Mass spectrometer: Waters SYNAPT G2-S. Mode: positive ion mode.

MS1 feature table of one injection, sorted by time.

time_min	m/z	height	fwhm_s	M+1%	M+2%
4.84	260.937	1.1e2	2	-	-
4.84	173.048	1.4e2	12	-	-
4.84	170.096	1.4e2	6	-	-
4.84	624.636	1.4e2	4	-	-
4.84	155.971	1.3e2	5	-	-
4.84	102.954	1.2e2	3	-	-
4.84	176.982	1.0e2	6	-	-
4.84	428.034	9.8e1	2	-	-
4.85	149.022	3.3e2	2	-	-
4.85	189.935	2.0e2	6	-	-
4.85	187.922	1.7e2	3	-	-
4.85	117.959	1.0e2	4	-	-
4.85	126.970	9.3e1	3	-	-
4.86	167.916	4.4e2	21	-	-
4.86	130.008	2.0e2	7	-	-
4.86	413.262	1.6e2	6	-	-
4.86	279.863	1.6e2	3	-	-
4.86	200.144	1.2e2	5	-	-
4.86	171.148	2.7e2	9	-	-
4.86	223.907	2.4e2	2	-	-
4.86	392.815	1.3e2	5	-	-
4.86	96.972	7.4e1	4	-	-
4.86	110.960	2.3e2	10	-	-
4.86	309.933	1.6e2	10	-	-
4.86	109.969	1.5e2	6	-	-
4.86	290.860	6.7e1	5	-	-
4.87	183.111	3.2e2	3	-	-
4.87	195.121	3.2e2	7	-	-
4.87	191.141	1.1e2	5	-	-
4.88	169.905	3.1e2	6	-	-
4.88	100.931	2.5e2	5	-	-
4.88	395.670	1.8e2	4	68	-
4.89	214.914	3.3e2	4	-	-
4.89	118.085	1.6e2	7	-	-
4.89	185.919	9.3e1	3	-	-
4.90	624.128	3.0e2	4	-	-
4.90	344.578	2.4e2	1	-	-
4.90	141.935	1.7e2	4	-	-
4.90	790.332	1.6e2	5	-	-
4.90	234.930	1.4e2	6	-	-
4.90	193.916	1.1e2	4	-	-
4.90	111.092	7.2e1	3	-	-
4.90	197.901	1.9e2	4	-	-
4.90	161.095	1.8e2	7	-	-
4.90	112.050	1.4e2	5	-	-
4.90	140.959	1.9e2	6	-	-
4.90	136.075	1.8e2	4	-	-
4.90	209.940	1.2e2	4	-	-
4.90	179.064	1.1e2	2	-	-
4.90	155.974	1.0e2	4	-	-
4.90	131.966	9.3e1	4	-	-
4.91	136.062	6.2e2	4	-	-
4.91	218.106	4.0e2	2	-	-
4.91	201.886	3.8e2	3	-	-
4.91	348.067	3.6e2	21	-	-
4.91	213.887	3.0e2	7	-	-
4.91	173.080	2.8e2	5	-	-
4.91	191.932	2.5e2	6	-	-
4.91	98.972	1.9e2	13	-	-
4.91	191.143	1.9e2	4	-	-
4.91	186.921	7.5e1	3	-	-
4.93	262.857	2.5e2	4	-	-
4.93	144.080	2.0e2	5	-	-
4.93	55.934	1.1e2	4	-	-
4.94	301.073	2.5e2	4	-	-
4.94	223.908	2.2e2	4	-	-
4.94	363.551	2.1e2	3	-	-
4.94	177.127	1.7e2	3	-	-
4.94	125.986	2.3e2	4	-	-
4.94	139.962	2.2e2	7	-	-
4.94	200.142	1.5e2	6	-	-
4.94	279.862	1.4e2	2	-	-
4.94	144.982	1.3e2	2	-	-
4.94	156.040	1.3e2	4	-	-
4.94	689.152	1.3e2	2	-	-
4.94	371.035	2.4e2	3	63	-
4.94	187.095	1.5e2	2	-	-
4.95	233.077	2.1e2	3	-	-
4.95	648.265	9.2e1	3	-	-
4.96	156.961	3.4e2	10	-	-
4.96	142.962	9.3e1	3	-	-
4.96	219.898	1.3e2	7	-	-
4.96	195.928	7.5e1	5	-	-
4.96	115.963	3.1e2	1	-	-
4.96	143.958	2.3e2	3	-	-
4.96	98.984	1.9e2	9	-	-
4.96	158.002	1.7e2	7	-	-
4.96	260.935	1.4e2	2	-	-
4.96	269.910	9.1e1	6	-	-
4.97	197.126	2.0e2	3	-	-
4.97	235.024	1.9e2	2	-	-
4.97	138.971	1.6e2	5	-	-
4.97	90.976	1.4e2	8	-	-
4.97	105.034	1.2e2	6	-	-
4.97	98.975	1.2e2	2	-	-
4.97	241.881	5.4e2	2	-	-
4.97	191.937	4.8e2	9	-	-
4.97	149.906	1.2e2	5	-	-
4.98	104.008	4.5e2	13	-	-
4.98	268.908	4.3e2	3	-	-
4.98	137.964	2.7e2	2	-	-
4.98	166.958	2.3e2	2	-	-
4.98	183.113	2.0e2	7	-	-
4.98	160.964	1.4e2	3	-	-
4.98	295.835	1.3e2	2	-	-
4.98	113.940	1.1e2	4	-	-
4.98	131.950	1.0e2	7	-	-
4.99	152.055	3.4e2	2	-	-
4.99	246.859	2.9e2	7	-	-
4.99	100.956	4.2e2	2	-	-
4.99	616.642	1.9e2	3	-	-
4.99	122.059	1.7e2	6	-	-
4.99	392.811	1.7e2	13	-	-
4.99	195.119	1.7e2	6	-	-
4.99	173.868	1.4e2	7	-	-
4.99	258.881	2.8e2	6	-	-
4.99	260.887	2.0e2	3	-	-
4.99	97.028	1.1e2	5	-	-
5.00	191.939	6.2e2	5	-	-
5.00	193.929	4.4e2	10	-	-
5.00	624.628	2.3e2	5	-	-
5.00	193.905	9.9e1	1	-	-
5.00	201.885	3.8e2	3	-	-
5.00	173.075	3.4e2	5	-	-
5.00	307.858	1.9e2	3	-	-
5.00	348.883	1.6e2	2	-	-
5.02	262.857	2.9e2	3	-	-
5.02	173.047	2.7e2	7	-	-
5.02	130.007	1.9e2	6	-	-
5.02	193.918	1.7e2	4	-	-
5.02	110.008	1.5e2	4	-	-
5.02	348.073	1.4e2	4	-	-
5.02	152.900	1.3e2	3	-	-
5.03	149.022	2.0e2	7	-	-
5.03	413.264	1.7e2	7	-	-
5.03	790.338	1.7e2	5	-	-
5.03	428.032	1.6e2	4	-	-
5.03	92.966	1.3e2	6	-	-
5.03	280.870	1.1e2	3	-	-
5.03	331.842	1.0e2	6	-	-
5.03	158.085	8.6e1	3	-	-
5.04	265.856	9.6e1	3	-	-
5.04	101.949	7.0e1	4	-	-
5.04	236.938	4.5e2	5	-	-
5.04	121.971	1.9e2	9	-	-
5.04	150.914	1.5e2	6	-	-
5.04	179.064	1.4e2	4	-	-
5.04	143.959	1.4e2	5	-	-
5.04	103.955	1.2e2	14	-	-
5.04	149.966	1.0e2	6	-	-
5.04	396.174	9.6e1	5	-	-
5.05	193.930	4.3e2	6	-	-
5.05	223.904	3.4e2	3	-	-
5.05	258.885	3.0e2	4	-	-
5.05	159.058	2.1e2	4	-	-
5.05	95.973	2.0e2	9	-	-
5.05	371.537	1.7e2	3	-	-
5.05	98.970	1.7e2	8	-	-
5.05	236.933	1.6e2	5	-	-
5.05	128.970	1.5e2	8	-	-
5.05	93.975	1.5e2	5	-	-
5.05	140.960	1.4e2	4	-	-
5.05	173.929	1.2e2	4	-	-
5.06	207.983	1.3e2	6	-	-
5.06	218.865	1.3e2	5	-	-
5.06	158.004	1.3e2	4	-	-
5.06	156.889	1.2e2	4	-	-
5.07	185.923	2.3e2	3	-	-
5.07	210.933	1.7e2	5	-	-
5.07	233.082	1.6e2	5	-	-
5.07	295.833	1.2e2	7	-	-
5.08	371.034	2.4e2	7	-	-
5.08	158.097	1.1e2	7	-	-
5.08	196.911	1.1e2	6	-	-
5.08	179.992	7.8e1	3	-	-
5.08	184.884	3.7e2	3	-	-
5.08	598.174	2.1e2	3	-	-
5.08	192.938	1.6e2	8	-	-
5.08	209.978	1.1e2	3	-	-
5.08	189.018	1.1e2	5	-	-
5.09	117.934	6.6e2	34	-	-
5.09	112.050	2.1e2	6	-	-
5.09	114.966	1.8e2	7	-	-
5.09	161.095	1.4e2	7	-	-
5.09	131.950	1.3e2	9	-	-
5.09	188.935	1.2e2	3	-	-
5.09	184.923	1.1e2	4	-	-
5.10	115.964	4.4e2	3	-	-
5.10	395.671	2.2e2	4	-	-
5.10	214.913	2.2e2	3	-	-
5.10	112.968	1.8e2	4	-	-
5.10	102.953	1.5e2	2	-	-
5.10	130.064	1.4e2	1	-	-
5.10	149.905	1.0e2	3	-	-
5.10	182.962	3.0e2	9	-	-
5.10	116.976	2.2e2	4	-	-
5.10	605.274	1.9e2	4	-	-
5.10	262.856	1.8e2	7	-	-
5.10	138.970	1.7e2	5	-	-
5.10	199.093	1.7e2	3	-	-
